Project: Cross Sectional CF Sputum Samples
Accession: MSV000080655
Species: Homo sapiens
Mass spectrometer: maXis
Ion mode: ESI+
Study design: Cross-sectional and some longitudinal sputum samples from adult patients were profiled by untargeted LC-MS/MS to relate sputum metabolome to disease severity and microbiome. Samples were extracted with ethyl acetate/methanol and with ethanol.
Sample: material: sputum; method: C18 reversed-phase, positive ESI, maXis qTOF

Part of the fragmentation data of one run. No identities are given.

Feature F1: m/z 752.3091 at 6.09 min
Product m/z | norm. int.
86.081 | 8
103.996 | 7
119.063 | 8
129.089 | 9
136.060 | 12
178.981 | 7
197.121 | 8
201.116 | 8
204.056 | 7
214.964 | 7
215.139 | 8
237.748 | 7
249.163 | 7
250.158 | 7
298.054 | 7
383.085 | 7
383.264 | 8
387.224 | 7
389.301 | 13
401.200 | 7
429.211 | 7
437.188 | 100
437.253 | 7
438.195 | 18
439.207 | 11
441.225 | 7
475.259 | 7
505.261 | 8
527.819 | 9
536.136 | 7
541.243 | 8
569.319 | 7
642.146 | 8
647.219 | 7
695.500 | 7
749.495 | 8

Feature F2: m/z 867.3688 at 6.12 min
Product m/z | norm. int.
112.070 | 4
120.063 | 4
164.909 | 3
167.081 | 4
220.839 | 4
238.162 | 3
239.161 | 4
243.127 | 3
264.860 | 4
301.113 | 4
313.167 | 3
359.266 | 3
390.840 | 3
394.657 | 4
420.900 | 3
434.209 | 4
438.190 | 4
438.486 | 3
451.266 | 3
453.163 | 100
453.545 | 4
454.166 | 39
454.231 | 4
455.163 | 16
455.248 | 4
456.168 | 5
457.066 | 4
477.281 | 4
485.086 | 3
524.053 | 3
529.308 | 3
539.261 | 3
684.950 | 4
708.451 | 3
725.387 | 4
830.961 | 3

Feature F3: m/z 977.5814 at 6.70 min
Product m/z | norm. int.
62.091 | 10
155.058 | 10
192.030 | 9
271.167 | 10
313.268 | 42
314.268 | 17
339.285 | 18
340.286 | 10
365.270 | 9
387.279 | 9
388.093 | 9
426.283 | 9
434.233 | 9
436.280 | 31
437.246 | 10
438.223 | 10
454.287 | 100
454.392 | 11
455.286 | 15
459.225 | 9
476.275 | 11
477.280 | 16
496.337 | 10
498.256 | 22
498.323 | 12
499.251 | 12
520.409 | 9
538.730 | 11
540.480 | 12
568.285 | 9
591.226 | 10
634.246 | 9
658.907 | 10
677.364 | 11
922.009 | 9
973.484 | 10

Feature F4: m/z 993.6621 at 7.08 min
Product m/z | norm. int.
104.090 | 13
130.051 | 3
136.061 | 3
222.224 | 4
263.074 | 4
274.329 | 4
286.190 | 3
287.904 | 4
464.311 | 4
471.291 | 14
472.278 | 5
472.313 | 4
473.284 | 4
476.404 | 4
504.340 | 5
508.285 | 5
508.375 | 16
509.282 | 4
509.368 | 5
512.357 | 3
528.335 | 7
529.336 | 5
530.274 | 3
530.355 | 100
530.443 | 7
531.131 | 5
531.358 | 30
532.363 | 7
533.289 | 3
550.220 | 3
570.359 | 4
597.105 | 4
628.383 | 3
722.323 | 4
805.149 | 4
988.710 | 4

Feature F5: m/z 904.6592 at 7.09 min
Product m/z | norm. int.
70.984 | 5
86.077 | 5
104.089 | 23
234.170 | 5
240.127 | 6
258.723 | 4
261.002 | 4
275.876 | 4
289.269 | 4
292.092 | 4
312.260 | 5
341.297 | 6
371.030 | 4
430.250 | 4
440.299 | 4
446.303 | 4
452.304 | 9
471.281 | 16
490.359 | 4
509.275 | 4
510.800 | 5
528.345 | 14
529.338 | 10
530.243 | 4
530.355 | 100
531.362 | 32
531.465 | 5
532.357 | 15
532.453 | 5
546.380 | 4
577.502 | 4
606.272 | 5
614.252 | 5
701.153 | 4
729.860 | 4
882.148 | 4

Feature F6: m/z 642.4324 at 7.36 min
Product m/z | norm. int.
86.077 | 11
87.024 | 14
121.013 | 13
133.075 | 11
134.990 | 10
155.102 | 8
157.025 | 10
167.970 | 9
173.010 | 10
177.105 | 12
242.146 | 10
274.007 | 9
301.137 | 74
301.182 | 12
303.184 | 9
304.968 | 9
320.250 | 11
337.109 | 9
339.287 | 10
342.307 | 9
361.137 | 10
364.278 | 100
365.131 | 22
365.284 | 30
366.122 | 9
366.277 | 12
382.268 | 12
415.254 | 9
465.228 | 16
467.241 | 9
486.010 | 9
493.957 | 8
495.284 | 9
515.320 | 10
526.285 | 19
544.193 | 8

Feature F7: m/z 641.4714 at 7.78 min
Product m/z | norm. int.
321.231 | 4
343.216 | 100
344.218 | 23
344.254 | 11
345.228 | 4
346.251 | 4

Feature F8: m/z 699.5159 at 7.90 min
Product m/z | norm. int.
52.893 | 3
86.077 | 3
112.104 | 4
131.062 | 4
134.987 | 3
146.967 | 3
148.928 | 4
153.044 | 3
168.952 | 4
171.039 | 4
184.061 | 5
209.079 | 4
237.843 | 3
241.160 | 3
246.072 | 4
264.268 | 4
321.197 | 3
321.235 | 100
321.309 | 4
322.238 | 18
323.260 | 6
323.835 | 3
324.181 | 5
324.905 | 3
336.021 | 4
337.264 | 5
339.289 | 4
343.216 | 7
344.234 | 6
344.271 | 3
400.142 | 3
401.263 | 94
402.267 | 25
402.340 | 4
403.271 | 5
562.500 | 3

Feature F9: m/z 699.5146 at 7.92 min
Product m/z | norm. int.
81.048 | 10
109.085 | 10
124.922 | 12
135.994 | 8
146.961 | 8
167.969 | 9
184.062 | 24
186.063 | 10
213.097 | 9
218.902 | 11
252.172 | 8
263.226 | 8
264.020 | 8
264.259 | 10
319.389 | 10
321.234 | 100
321.286 | 10
322.236 | 40
323.188 | 12
337.262 | 20
339.253 | 8
339.287 | 12
343.215 | 25
359.247 | 8
377.261 | 14
401.261 | 77
401.325 | 10
402.270 | 26
403.267 | 9
441.284 | 10
462.287 | 9
514.460 | 13
515.475 | 9
521.058 | 9
543.062 | 9
683.099 | 9

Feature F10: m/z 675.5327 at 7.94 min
Product m/z | norm. int.
62.973 | 4
86.076 | 5
98.966 | 5
104.091 | 6
117.039 | 4
124.984 | 6
158.951 | 5
159.072 | 4
184.062 | 100
184.101 | 6
185.063 | 12
203.015 | 4
214.178 | 5
226.940 | 6
287.230 | 4
294.274 | 4
295.100 | 4
296.146 | 4
297.231 | 5
302.142 | 4
321.231 | 37
321.896 | 4
322.235 | 6
323.230 | 4
323.253 | 8
334.246 | 4
360.212 | 4
376.326 | 4
377.265 | 8
401.257 | 4
402.284 | 6
422.259 | 4
614.355 | 4
620.312 | 4
634.362 | 4
673.470 | 5

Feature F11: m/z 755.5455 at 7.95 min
Product m/z | norm. int.
121.082 | 9
138.175 | 13
146.968 | 9
158.088 | 9
164.009 | 8
175.064 | 14
175.129 | 9
182.144 | 10
184.062 | 82
191.166 | 9
203.174 | 9
284.880 | 10
296.854 | 9
310.170 | 9
318.137 | 10
334.984 | 9
335.321 | 11
343.073 | 9
343.209 | 10
343.246 | 9
344.208 | 9
364.249 | 11
376.233 | 11
376.317 | 20
377.184 | 9
377.261 | 25
379.158 | 10
379.304 | 10
380.277 | 12
388.231 | 9
393.276 | 9
401.263 | 100
402.264 | 85
404.920 | 9
584.493 | 9
693.389 | 10

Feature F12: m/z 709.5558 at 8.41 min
Product m/z | norm. int.
163.051 | 3
184.063 | 12
313.269 | 3
315.042 | 3
317.683 | 3
349.208 | 3
349.260 | 3
350.208 | 8
351.215 | 6
353.261 | 100
354.263 | 26
355.270 | 6
361.190 | 3
361.239 | 3
378.152 | 3
378.302 | 5
379.111 | 3
379.277 | 91
380.280 | 23
381.287 | 5
450.308 | 4

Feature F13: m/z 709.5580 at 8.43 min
Product m/z | norm. int.
184.064 | 8
349.207 | 9
349.269 | 3
350.208 | 9
351.242 | 4
353.262 | 100
353.310 | 3
354.265 | 12
355.272 | 4
379.277 | 62
380.282 | 17

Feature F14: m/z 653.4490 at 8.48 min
Product m/z | norm. int.
103.055 | 5
114.049 | 6
138.035 | 6
149.043 | 6
154.887 | 6
163.098 | 14
176.051 | 7
178.054 | 5
181.059 | 5
195.050 | 5
200.066 | 5
204.067 | 6
207.189 | 5
232.984 | 6
245.081 | 5
246.062 | 7
249.093 | 5
251.093 | 5
261.091 | 5
267.114 | 24
275.169 | 5
323.177 | 32
323.263 | 5
325.877 | 5
349.075 | 5
349.164 | 5
349.205 | 100
349.259 | 7
350.209 | 23
351.206 | 9
390.227 | 6
415.170 | 9
433.186 | 8
435.220 | 6
471.234 | 7
527.294 | 13

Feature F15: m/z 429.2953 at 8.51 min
Product m/z | norm. int.
82.050 | 7
103.037 | 5
120.070 | 6
125.084 | 7
135.031 | 6
144.074 | 5
149.061 | 7
152.062 | 7
157.092 | 8
163.096 | 4
168.031 | 6
168.160 | 5
172.057 | 6
184.064 | 7
235.062 | 6
265.116 | 4
301.144 | 7
317.268 | 9
321.382 | 4
341.168 | 5
349.268 | 5
375.262 | 4
411.281 | 3
420.781 | 3
422.802 | 3
424.979 | 3
427.295 | 6
429.296 | 100

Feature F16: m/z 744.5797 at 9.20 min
Product m/z | norm. int.
82.053 | 6
88.036 | 6
109.085 | 6
124.988 | 10
137.118 | 7
161.026 | 6
182.006 | 9
184.061 | 100
185.063 | 9
186.074 | 6
202.848 | 6
280.248 | 7
310.310 | 6
313.881 | 7
328.225 | 6
344.230 | 8
353.246 | 9
382.288 | 7
385.233 | 9
390.140 | 8
391.303 | 7
407.303 | 7
462.308 | 9
479.167 | 7
481.341 | 9
504.350 | 6
525.441 | 6
536.485 | 7
558.560 | 8
599.530 | 7
603.531 | 17
604.524 | 8
605.463 | 7
605.544 | 27
742.554 | 7
744.589 | 9

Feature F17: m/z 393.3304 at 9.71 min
Product m/z | norm. int.
91.040 | 8
101.047 | 9
111.071 | 13
121.015 | 11
134.985 | 8
139.109 | 8
149.009 | 100
150.013 | 18
151.010 | 10
158.952 | 8
166.994 | 9
167.022 | 9
182.877 | 6
184.059 | 7
184.872 | 14
185.879 | 8
195.003 | 10
210.110 | 8
212.094 | 10
217.103 | 5
254.127 | 6
275.124 | 7
293.160 | 7
295.151 | 8
307.682 | 6
316.105 | 9
329.209 | 5
336.186 | 8

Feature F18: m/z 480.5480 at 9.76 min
Product m/z | norm. int.
96.067 | 11
133.072 | 13
149.008 | 12
150.088 | 10
172.053 | 16
174.013 | 10
184.877 | 15
191.095 | 10
194.182 | 12
194.878 | 13
211.027 | 13
220.949 | 15
226.099 | 11
226.255 | 14
233.033 | 11
242.272 | 10
243.286 | 10
246.893 | 14
255.895 | 10
256.251 | 16
284.816 | 14
293.224 | 12
310.310 | 10
337.108 | 10
338.109 | 9
341.297 | 9
345.230 | 11
381.309 | 10
406.939 | 12
413.256 | 10
414.254 | 10
415.270 | 10
418.318 | 11
425.254 | 11
478.463 | 10
480.547 | 100

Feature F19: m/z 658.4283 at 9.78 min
Product m/z | norm. int.
80.928 | 13
99.119 | 15
130.141 | 14
145.060 | 13
150.110 | 14
175.124 | 17
184.874 | 14
217.089 | 14
219.131 | 17
228.137 | 15
231.143 | 15
246.113 | 13
246.142 | 30
256.047 | 16
256.105 | 16
257.130 | 22
274.138 | 16
276.097 | 15
281.898 | 13
292.150 | 41
293.153 | 20
304.233 | 15
310.157 | 24
403.206 | 14
421.210 | 15
425.267 | 13
428.944 | 13
468.540 | 14
486.272 | 17
523.584 | 13
538.463 | 14
547.299 | 24
598.404 | 32
599.415 | 21
623.490 | 13
658.422 | 100

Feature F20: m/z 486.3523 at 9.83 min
Product m/z | norm. int.
101.044 | 14
111.025 | 13
132.149 | 13
134.005 | 12
134.994 | 13
148.913 | 11
150.083 | 13
162.992 | 11
163.132 | 14
177.096 | 13
184.881 | 12
204.906 | 13
211.082 | 11
211.145 | 14
216.912 | 11
223.123 | 12
242.842 | 44
247.965 | 11
266.133 | 11
296.159 | 18
305.132 | 15
321.243 | 12
328.390 | 13
340.298 | 12
352.787 | 15
361.001 | 14
374.226 | 64
375.236 | 22
376.240 | 12
377.460 | 14
397.775 | 11
429.301 | 11
439.210 | 12
476.173 | 11
479.415 | 16
486.352 | 100

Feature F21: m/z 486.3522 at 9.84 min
Product m/z | norm. int.
95.037 | 14
115.996 | 11
119.898 | 13
122.084 | 14
134.009 | 12
147.109 | 11
184.048 | 12
200.851 | 16
224.101 | 13
224.172 | 11
237.188 | 11
243.844 | 12
249.049 | 10
262.095 | 24
266.857 | 10
284.148 | 9
304.989 | 10
305.114 | 9
316.769 | 12
321.852 | 10
330.809 | 10
341.300 | 14
357.147 | 9
361.193 | 25
374.222 | 78
375.240 | 31
376.233 | 10
380.341 | 22
381.347 | 14
382.319 | 14
383.283 | 11
396.147 | 12
401.212 | 12
419.343 | 15
484.359 | 14
486.354 | 100

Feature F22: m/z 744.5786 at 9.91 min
Product m/z | norm. int.
94.124 | 8
104.091 | 8
140.140 | 6
157.109 | 7
162.987 | 8
184.062 | 100
184.095 | 7
185.071 | 7
186.071 | 7
189.012 | 7
190.030 | 7
222.960 | 8
233.018 | 7
242.833 | 7
263.232 | 6
282.269 | 9
287.995 | 7
300.151 | 7
301.148 | 7
302.923 | 6
330.281 | 7
334.878 | 7
354.856 | 8
360.220 | 7
360.322 | 7
477.815 | 6
522.593 | 7
584.517 | 7
602.546 | 13
603.531 | 18
603.607 | 7
604.550 | 14
605.547 | 7
705.491 | 6
741.533 | 7
742.570 | 9

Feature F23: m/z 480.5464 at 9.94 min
Product m/z | norm. int.
106.056 | 8
124.112 | 10
126.046 | 10
132.971 | 7
133.075 | 6
134.076 | 7
176.046 | 8
177.082 | 7
184.871 | 16
194.101 | 9
204.090 | 7
209.068 | 7
215.020 | 7
222.103 | 10
223.058 | 8
228.263 | 10
234.027 | 8
240.106 | 7
241.018 | 8
254.047 | 9
254.272 | 6
289.827 | 6
295.165 | 9
304.750 | 10
308.010 | 7
337.107 | 9
345.234 | 6
356.134 | 10
356.168 | 10
362.223 | 8
396.413 | 8
456.170 | 9
461.070 | 8
477.329 | 8
478.985 | 7
480.546 | 100

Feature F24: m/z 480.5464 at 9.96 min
Product m/z | norm. int.
80.930 | 6
85.082 | 6
124.924 | 8
134.987 | 7
161.827 | 5
176.062 | 8
184.876 | 8
186.875 | 8
187.144 | 10
194.108 | 6
210.078 | 8
222.102 | 7
224.041 | 8
228.257 | 6
256.267 | 10
270.304 | 7
271.037 | 6
272.134 | 6
280.261 | 6
281.054 | 6
303.706 | 10
324.873 | 5
327.253 | 6
338.105 | 6
341.194 | 6
343.209 | 7
383.348 | 9
443.312 | 5
460.382 | 10
463.168 | 8
465.378 | 7
470.249 | 6
478.580 | 9
480.546 | 100

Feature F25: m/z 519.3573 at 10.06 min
Product m/z | norm. int.
70.917 | 25
88.004 | 20
101.023 | 18
101.055 | 22
107.029 | 17
120.064 | 35
150.995 | 18
151.988 | 19
166.074 | 29
174.084 | 17
178.064 | 16
181.080 | 17
196.851 | 24
206.052 | 28
221.913 | 17
226.937 | 17
230.093 | 22
240.222 | 18
244.009 | 18
266.282 | 17
268.291 | 33
269.230 | 31
281.301 | 19
283.233 | 22
291.708 | 19
292.294 | 30
309.255 | 19
310.260 | 19
326.280 | 100
326.330 | 17
328.268 | 20
337.090 | 21
371.344 | 19
405.432 | 18
416.345 | 44
519.354 | 18

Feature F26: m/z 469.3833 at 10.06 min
Product m/z | norm. int.
90.959 | 11
103.986 | 11
142.886 | 11
160.023 | 8
162.034 | 11
171.127 | 9
172.052 | 13
176.053 | 10
184.884 | 14
189.003 | 9
197.007 | 9
200.080 | 11
214.242 | 11
237.071 | 12
241.120 | 11
251.024 | 8
251.115 | 12
270.294 | 10
273.053 | 13
283.164 | 8
305.180 | 14
307.825 | 10
317.739 | 15
317.817 | 9
322.345 | 8
327.286 | 13
338.109 | 8
403.713 | 11
410.455 | 11
441.300 | 10
452.424 | 8
459.308 | 9
466.526 | 26
467.535 | 23
467.813 | 9
469.382 | 100

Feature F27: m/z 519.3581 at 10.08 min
Product m/z | norm. int.
117.035 | 22
120.073 | 53
122.903 | 18
133.104 | 22
143.069 | 20
149.008 | 23
166.067 | 24
167.078 | 20
174.028 | 18
174.075 | 26
176.059 | 20
184.877 | 20
206.054 | 31
214.000 | 18
233.054 | 18
250.137 | 32
251.055 | 20
263.119 | 19
268.287 | 38
269.239 | 25
269.300 | 18
281.284 | 20
288.035 | 20
296.919 | 21
320.858 | 21
325.874 | 19
326.280 | 100
327.284 | 29
358.162 | 19
385.271 | 21
385.911 | 18
416.348 | 32
436.494 | 22
489.289 | 25
516.146 | 19
519.353 | 28

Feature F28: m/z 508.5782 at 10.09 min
Product m/z | norm. int.
99.097 | 10
107.031 | 10
136.944 | 10
176.049 | 9
184.877 | 13
209.180 | 9
213.001 | 8
246.140 | 8
252.253 | 11
256.250 | 9
257.273 | 8
267.100 | 9
270.309 | 12
275.281 | 13
284.299 | 8
303.179 | 9
308.320 | 10
312.313 | 11
335.277 | 8
344.794 | 8
345.260 | 10
352.291 | 10
363.131 | 11
381.308 | 8
383.470 | 9
396.155 | 10
421.323 | 8
423.227 | 12
423.264 | 11
426.189 | 8
450.286 | 9
468.414 | 9
483.961 | 12
505.583 | 9
506.553 | 9
508.576 | 100

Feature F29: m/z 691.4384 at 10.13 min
Product m/z | norm. int.
134.076 | 13
174.987 | 12
175.098 | 12
184.063 | 32
185.069 | 13
205.074 | 12
210.064 | 12
216.917 | 24
218.913 | 14
231.022 | 14
242.276 | 14
242.839 | 12
251.082 | 36
256.808 | 12
266.847 | 15
269.095 | 19
270.093 | 16
311.288 | 13
312.007 | 13
325.164 | 14
332.155 | 12
337.103 | 13
357.155 | 13
392.973 | 13
426.883 | 14
463.219 | 13
485.279 | 13
553.297 | 12
581.316 | 19
609.825 | 15
631.426 | 22
639.489 | 14
688.404 | 14
688.480 | 26
689.472 | 22
691.432 | 100

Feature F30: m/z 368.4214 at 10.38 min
Product m/z | norm. int.
95.041 | 12
95.070 | 11
132.056 | 8
134.985 | 6
137.075 | 11
137.996 | 6
184.872 | 6
185.081 | 8
213.100 | 11
236.182 | 13
255.130 | 8
270.275 | 10
284.288 | 11
299.674 | 12
307.101 | 10
324.318 | 15
325.327 | 8
334.777 | 5
338.966 | 5
348.939 | 6
351.211 | 10
366.363 | 7
368.420 | 100

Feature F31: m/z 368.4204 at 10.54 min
Product m/z | norm. int.
95.068 | 7
100.072 | 7
144.125 | 10
156.187 | 6
176.055 | 16
179.067 | 6
180.995 | 9
182.069 | 9
184.867 | 7
186.892 | 7
208.081 | 5
219.139 | 8
230.120 | 8
230.142 | 6
245.129 | 12
246.116 | 5
256.109 | 5
268.250 | 7
271.170 | 11
280.286 | 5
301.152 | 5
308.151 | 8
349.396 | 4
366.373 | 8
368.422 | 100

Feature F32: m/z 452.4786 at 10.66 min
Product m/z | norm. int.
88.052 | 13
90.959 | 11
98.967 | 20
137.118 | 16
138.893 | 11
146.055 | 16
152.008 | 11
155.090 | 14
158.949 | 18
162.034 | 10
176.051 | 10
184.891 | 13
189.107 | 12
190.021 | 17
191.166 | 12
201.195 | 15
216.908 | 14
228.227 | 11
229.225 | 26
230.225 | 12
231.061 | 11
246.240 | 10
247.086 | 17
250.108 | 11
255.008 | 12
256.276 | 12
273.096 | 11
284.286 | 12
312.327 | 15
312.362 | 17
338.142 | 13
339.298 | 17
384.214 | 13
392.137 | 12
450.244 | 14
452.475 | 100

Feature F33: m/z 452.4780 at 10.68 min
Product m/z | norm. int.
80.928 | 7
88.058 | 8
100.058 | 6
103.993 | 7
116.067 | 8
120.973 | 6
149.116 | 8
168.023 | 6
168.983 | 6
172.049 | 7
172.976 | 5
174.992 | 6
185.876 | 6
187.092 | 9
195.962 | 7
198.010 | 5
198.032 | 5
200.191 | 19
200.221 | 7
206.880 | 7
210.825 | 7
228.222 | 27
232.081 | 5
243.838 | 7
256.259 | 7
270.294 | 8
284.293 | 5
312.309 | 7
317.208 | 7
331.377 | 7
340.346 | 7
385.197 | 6
399.232 | 5
409.199 | 5
430.501 | 5
452.479 | 100

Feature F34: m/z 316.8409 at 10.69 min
Product m/z | norm. int.
64.916 | 59
87.954 | 47
103.988 | 58
111.064 | 51
123.077 | 68
136.946 | 64
139.057 | 28
153.116 | 52
174.086 | 36
190.013 | 47
200.125 | 40
213.106 | 56
222.082 | 48
237.102 | 100
250.177 | 55
256.108 | 45
257.127 | 27
259.117 | 42
277.112 | 33
296.286 | 42
300.889 | 49
314.273 | 45
314.336 | 35
315.130 | 46
315.165 | 36
315.209 | 45

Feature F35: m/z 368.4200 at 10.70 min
Product m/z | norm. int.
68.997 | 13
91.040 | 11
103.992 | 8
107.950 | 4
176.025 | 10
177.061 | 9
184.880 | 10
185.099 | 9
195.957 | 10
212.097 | 10
213.109 | 6
219.916 | 7
237.029 | 7
237.111 | 8
238.104 | 6
246.125 | 6
267.169 | 8
280.258 | 7
282.318 | 7
298.996 | 6
308.122 | 11
322.320 | 5
324.315 | 7
326.901 | 12
350.332 | 10
368.420 | 100

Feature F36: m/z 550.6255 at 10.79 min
Product m/z | norm. int.
96.905 | 10
125.008 | 10
128.126 | 12
133.075 | 11
134.981 | 11
140.890 | 10
150.073 | 10
152.949 | 11
160.021 | 13
170.958 | 13
184.027 | 12
190.008 | 13
216.916 | 10
219.094 | 11
263.852 | 10
269.965 | 11
270.278 | 14
285.286 | 14
293.211 | 10
295.879 | 10
296.314 | 16
298.020 | 13
298.973 | 12
299.137 | 13
299.346 | 11
315.176 | 12
335.155 | 16
338.376 | 10
343.121 | 10
394.156 | 11
425.222 | 10
485.424 | 12
534.554 | 12
548.578 | 13
548.618 | 10
550.623 | 100

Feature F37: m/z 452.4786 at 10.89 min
Product m/z | norm. int.
80.926 | 14
87.959 | 10
104.002 | 13
123.027 | 12
125.102 | 14
133.068 | 14
133.109 | 13
134.012 | 12
155.898 | 11
158.948 | 20
175.024 | 12
187.025 | 100
188.030 | 12
191.015 | 11
200.191 | 13
205.036 | 22
208.875 | 11
210.141 | 11
213.019 | 13
226.949 | 10
242.793 | 10
256.808 | 11
286.981 | 10
309.131 | 12
311.000 | 11
314.862 | 10
322.877 | 11
326.948 | 11
346.195 | 13
349.179 | 19
386.962 | 13
387.182 | 11
401.248 | 12
450.316 | 11
450.352 | 12
452.479 | 90

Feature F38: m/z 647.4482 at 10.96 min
Product m/z | norm. int.
90.963 | 7
115.056 | 9
117.073 | 9
158.954 | 8
181.038 | 13
184.878 | 8
213.071 | 8
214.810 | 8
216.916 | 8
226.947 | 14
228.062 | 9
250.835 | 7
253.063 | 11
254.073 | 8
267.859 | 8
279.175 | 9
280.172 | 8
295.852 | 7
301.082 | 9
310.146 | 8
312.039 | 8
315.960 | 7
322.160 | 8
349.122 | 10
370.973 | 8
400.031 | 9
402.819 | 9
423.253 | 7
435.267 | 9
440.153 | 8
446.289 | 8
450.895 | 8
522.280 | 8
535.322 | 31
536.324 | 15
647.452 | 100

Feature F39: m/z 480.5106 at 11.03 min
Product m/z | norm. int.
80.926 | 14
84.063 | 15
133.071 | 13
134.000 | 12
134.078 | 12
134.991 | 13
158.952 | 36
176.052 | 11
176.092 | 17
184.872 | 13
191.012 | 14
194.063 | 14
200.857 | 11
213.007 | 18
216.917 | 25
219.073 | 11
226.217 | 33
226.941 | 13
244.241 | 12
251.004 | 14
256.257 | 12
259.068 | 15
270.127 | 12
283.174 | 14
295.010 | 14
298.301 | 13
305.287 | 12
338.109 | 15
343.113 | 12
367.980 | 12
371.792 | 14
421.207 | 18
423.018 | 14
477.345 | 18
478.492 | 12
480.514 | 100

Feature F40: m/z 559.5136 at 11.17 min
Product m/z | norm. int.
100.077 | 6
134.005 | 7
134.987 | 7
145.011 | 7
158.010 | 6
158.946 | 7
162.032 | 6
162.982 | 7
173.016 | 8
176.059 | 13
177.073 | 6
187.138 | 6
200.854 | 8
216.909 | 11
226.051 | 6
226.936 | 12
226.961 | 8
253.094 | 7
264.847 | 6
269.249 | 8
282.288 | 8
284.795 | 6
284.835 | 6
288.937 | 6
295.895 | 6
355.024 | 6
355.867 | 7
382.960 | 6
442.909 | 8
449.278 | 6
449.308 | 7
515.301 | 8
536.623 | 8
556.288 | 6
556.527 | 6
559.510 | 100
